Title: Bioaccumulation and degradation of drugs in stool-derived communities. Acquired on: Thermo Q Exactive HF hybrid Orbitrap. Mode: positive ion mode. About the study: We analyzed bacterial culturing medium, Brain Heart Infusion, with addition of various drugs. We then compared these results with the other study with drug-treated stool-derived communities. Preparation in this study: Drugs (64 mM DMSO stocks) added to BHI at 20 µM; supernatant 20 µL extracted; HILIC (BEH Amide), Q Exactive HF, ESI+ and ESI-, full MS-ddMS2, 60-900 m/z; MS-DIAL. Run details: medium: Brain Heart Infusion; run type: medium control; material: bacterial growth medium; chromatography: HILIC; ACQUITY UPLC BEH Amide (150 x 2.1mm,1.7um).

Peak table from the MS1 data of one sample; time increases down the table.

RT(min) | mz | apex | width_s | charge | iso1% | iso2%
2.04 | 184.1081 | 1.9e5 | 6 | - | - | -
2.05 | 182.0673 | 2.2e6 | 2 | - | - | -
2.05 | 243.1167 | 4.5e5 | 2 | - | - | -
2.05 | 175.1208 | 3.3e5 | 5 | - | - | -
2.05 | 162.1124 | 3.2e5 | 4 | - | - | -
2.05 | 240.1020 | 2.9e5 | 2 | - | - | -
2.05 | 326.1111 | 2.3e5 | 2 | - | - | -
2.05 | 137.0710 | 2.1e5 | 2 | - | - | -
2.05 | 148.0620 | 1.8e5 | 2 | - | - | -
2.05 | 276.1442 | 1.7e5 | 2 | - | - | -
2.05 | 304.1292 | 2.5e6 | 2 | 1 | 15 | -
2.05 | 236.1142 | 2.4e6 | 2 | 1 | 11 | -
2.05 | 283.1401 | 1.3e6 | 2 | - | - | -
2.05 | 168.1019 | 6.8e5 | 2 | - | - | -
2.05 | 168.0656 | 4.8e5 | 3 | - | - | -
2.05 | 323.0185 | 3.6e5 | 2 | - | - | -
2.05 | 224.1759 | 3.4e5 | 2 | - | - | -
2.05 | 167.0128 | 3.0e5 | 14 | - | - | -
2.05 | 295.1653 | 2.9e5 | 2 | - | - | -
2.05 | 326.1599 | 2.3e5 | 3 | - | - | -
2.05 | 426.2333 | 2.2e5 | 2 | - | - | -
2.06 | 288.1805 | 1.3e6 | 3 | 1 | 17 | -
2.06 | 218.0811 | 4.3e5 | 2 | - | - | -
2.06 | 260.1492 | 3.3e5 | 3 | - | - | -
2.06 | 277.0931 | 3.1e5 | 2 | - | - | -
2.06 | 152.0706 | 2.7e5 | 3 | - | - | -
2.06 | 248.0588 | 2.4e5 | 2 | - | - | -
2.06 | 198.1125 | 2.0e5 | 3 | - | - | -
2.07 | 185.0921 | 7.1e5 | 2 | - | - | -
2.07 | 172.1331 | 5.4e5 | 6 | - | - | -
2.07 | 221.1163 | 4.1e5 | 3 | - | - | -
2.07 | 323.1601 | 2.6e5 | 2 | - | - | -
2.07 | 157.0972 | 2.2e5 | 3 | - | - | -
2.07 | 132.1020 | 1.4e6 | 5 | 1 | 6 | -
2.07 | 154.0863 | 7.8e5 | 2 | - | - | -
2.07 | 151.0866 | 7.6e5 | 4 | - | - | -
2.07 | 101.0712 | 7.4e5 | 14 | - | - | -
2.07 | 134.0713 | 6.5e5 | 2 | - | - | -
2.07 | 169.1335 | 5.3e5 | 6 | - | - | -
2.07 | 178.0498 | 5.3e5 | 3 | - | - | -
2.07 | 211.1191 | 4.7e5 | 3 | - | - | -
2.07 | 290.1962 | 4.4e5 | 3 | - | - | -
2.07 | 171.1128 | 3.4e5 | 3 | - | - | -
2.07 | 86.0968 | 3.3e5 | 5 | - | - | -
2.07 | 264.1454 | 2.9e5 | 2 | - | - | -
2.07 | 205.0973 | 2.5e5 | 6 | - | - | -
2.07 | 215.1389 | 2.0e5 | 3 | - | - | -
2.07 | 399.1283 | 1.9e5 | 3 | - | - | -
2.07 | 211.1442 | 1.8e5 | 8 | - | - | -
2.07 | 216.1594 | 1.8e5 | 8 | - | - | -
2.08 | 255.0975 | 1.9e6 | 3 | - | - | -
2.08 | 142.1227 | 9.9e5 | 3 | - | - | -
2.08 | 154.1087 | 7.5e5 | 2 | - | - | -
2.08 | 172.1079 | 3.6e5 | 2 | - | - | -
2.08 | 127.0634 | 2.7e5 | 2 | - | - | -
2.08 | 225.1233 | 2.7e5 | 5 | - | - | -
2.08 | 277.0795 | 2.6e5 | 3 | - | - | -
2.08 | 187.1441 | 2.2e5 | 3 | - | - | -
2.09 | 141.1022 | 9.8e5 | 2 | - | - | -
2.09 | 211.1651 | 9.5e5 | 2 | - | - | -
2.09 | 186.1124 | 6.8e5 | 2 | - | - | -
2.09 | 377.1455 | 5.1e5 | 2 | - | - | -
2.09 | 107.0836 | 4.3e5 | 2 | - | - | -
2.09 | 96.0447 | 3.8e5 | 10 | - | - | -
2.09 | 138.0550 | 3.7e5 | 3 | - | - | -
2.09 | 168.0881 | 3.5e5 | 2 | - | - | -
2.09 | 245.1497 | 2.9e5 | 2 | - | - | -
2.09 | 95.0607 | 2.7e5 | 4 | - | - | -
2.09 | 278.0691 | 2.4e5 | 3 | - | - | -
2.09 | 89.0713 | 2.3e5 | 3 | - | - | -
2.09 | 237.1597 | 2.2e5 | 2 | - | - | -
2.09 | 221.0591 | 1.7e5 | 3 | - | - | -
2.10 | 298.1649 | 7.4e5 | 3 | - | - | -
2.10 | 314.1594 | 7.3e5 | 2 | - | - | -
2.10 | 141.0005 | 5.0e5 | 14 | - | - | -
2.10 | 314.0917 | 4.3e5 | 3 | - | - | -
2.10 | 86.0604 | 3.7e5 | 22 | - | - | -
2.10 | 282.1448 | 2.6e5 | 2 | - | - | -
2.10 | 173.0709 | 2.0e5 | 2 | - | - | -
2.10 | 230.1388 | 2.0e6 | 3 | 1 | 17 | -
2.10 | 60.0643 | 1.8e6 | 15 | - | - | -
2.10 | 332.2067 | 1.5e6 | 2 | 1 | 19 | -
2.10 | 263.1102 | 8.5e5 | 3 | - | - | -
2.10 | 208.0968 | 7.1e5 | 3 | - | - | -
2.10 | 328.2118 | 3.6e5 | 3 | - | - | -
2.10 | 254.2227 | 2.5e5 | 15 | - | - | -
2.10 | 313.1755 | 2.4e5 | 3 | - | - | -
2.10 | 368.2068 | 2.1e5 | 2 | - | - | -
2.10 | 199.9754 | 1.8e5 | 10 | - | - | -
2.11 | 132.1132 | 1.1e6 | 2 | - | - | -
2.11 | 300.1553 | 5.4e5 | 3 | - | - | -
2.11 | 241.1282 | 4.7e5 | 3 | - | - | -
2.11 | 282.1336 | 3.9e5 | 2 | - | - | -
2.11 | 197.1285 | 2.4e5 | 4 | - | - | -
2.11 | 74.0364 | 1.8e5 | 2 | - | - | -
2.12 | 147.0764 | 1.6e6 | 2 | - | - | -
2.12 | 171.0764 | 5.4e5 | 3 | - | - | -
2.12 | 243.1703 | 5.3e5 | 2 | - | - | -
2.12 | 102.0552 | 1.9e5 | 2 | - | - | -
2.12 | 246.1701 | 8.0e5 | 2 | - | - | -
